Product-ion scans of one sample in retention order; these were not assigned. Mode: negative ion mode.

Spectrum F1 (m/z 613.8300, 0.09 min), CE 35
464.1322	100

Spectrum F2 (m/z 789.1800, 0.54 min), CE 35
615.3543	100
254.9072	68

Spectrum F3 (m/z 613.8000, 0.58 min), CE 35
327.1252	100

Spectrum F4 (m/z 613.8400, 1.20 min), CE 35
567.8275	100
281.8309	100

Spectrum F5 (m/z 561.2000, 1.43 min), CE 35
250.8450	100

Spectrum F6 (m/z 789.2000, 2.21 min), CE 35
434.9002	100

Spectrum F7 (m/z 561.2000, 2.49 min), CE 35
475.3671	100

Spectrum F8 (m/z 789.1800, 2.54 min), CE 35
351.8655	100

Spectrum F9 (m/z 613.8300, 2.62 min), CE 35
419.3295	100

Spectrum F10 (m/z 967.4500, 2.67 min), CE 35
743.0381	100

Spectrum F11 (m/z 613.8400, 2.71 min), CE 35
503.2872	100

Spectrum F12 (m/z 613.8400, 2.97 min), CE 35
561.0388	100

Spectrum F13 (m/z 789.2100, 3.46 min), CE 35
409.4402	100

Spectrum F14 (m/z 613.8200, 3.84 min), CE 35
357.2740	100

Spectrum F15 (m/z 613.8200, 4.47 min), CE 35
397.6451	100

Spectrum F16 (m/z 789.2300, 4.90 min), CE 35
332.5504	100

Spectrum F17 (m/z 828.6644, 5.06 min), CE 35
810.6653	21
805.8588	20
784.3573	60
782.6309	99
781.8611	47
754.6395	20
738.7026	100
738.0259	27
694.5565	30
682.4545	16

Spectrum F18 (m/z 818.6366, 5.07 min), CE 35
809.3683	9
774.5583	21
773.5928	15
772.6966	19
729.1895	8
728.5700	100
727.9239	14
672.8019	17
655.9801	6
638.7941	10

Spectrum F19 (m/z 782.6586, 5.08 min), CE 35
764.6101	25
759.1346	23
738.6038	16
737.2679	100
736.1373	19
714.5681	33
702.9619	24
692.5491	90
671.3076	29
636.8895	38

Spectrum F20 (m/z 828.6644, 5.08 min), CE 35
814.7285	36
811.5606	32
784.8796	17
783.6596	100
773.4673	43
756.6670	25
755.8677	20
739.8339	25
685.5116	21
683.7734	81

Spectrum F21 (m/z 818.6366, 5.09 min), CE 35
775.2762	46
773.4681	56
757.2435	12
746.5701	11
737.7916	11
731.5647	41
729.5069	15
673.5096	100
671.5931	12
661.7833	15

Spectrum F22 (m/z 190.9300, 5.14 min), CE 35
146.8235	100

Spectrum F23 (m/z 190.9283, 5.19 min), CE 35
146.8426	100

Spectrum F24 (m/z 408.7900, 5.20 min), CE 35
390.7822	50
373.0957	9
364.8647	100
362.7644	4
361.2637	9
336.1937	8
320.3466	13
318.0597	7
310.0119	9
303.8452	13

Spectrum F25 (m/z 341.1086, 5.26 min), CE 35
323.0543	9
297.8773	22
296.8285	100
294.9123	50
292.8373	8
270.9965	13
250.9755	43
178.8552	85
142.8753	8
119.0835	17

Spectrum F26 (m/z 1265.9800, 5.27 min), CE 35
1105.8337	100
824.0156	26

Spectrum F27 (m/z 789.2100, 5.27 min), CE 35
770.2296	18
766.0977	41
753.0333	49
742.9811	100
742.3535	14
690.6010	20
682.9399	30
647.7955	55
372.0329	8

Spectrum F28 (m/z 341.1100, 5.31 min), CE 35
316.9710	20
297.0076	91
294.8923	100
255.1235	15
254.0764	16
179.0435	80
161.1812	31
143.1376	18
119.0136	25
113.0725	19

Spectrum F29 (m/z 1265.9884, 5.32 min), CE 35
1219.3217	17
1118.4474	8
1105.8921	100
1006.0709	41
893.9967	10
783.9990	10

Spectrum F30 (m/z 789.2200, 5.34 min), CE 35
775.2032	100
676.9412	34
655.0772	41
632.5262	55

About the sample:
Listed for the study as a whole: food metagenome, blank sample
Acquired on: LTQ-FT (Thermo Fisher Scientific)
Sample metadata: organism: food metagenome; food: Cheese (Parmesan)
Study: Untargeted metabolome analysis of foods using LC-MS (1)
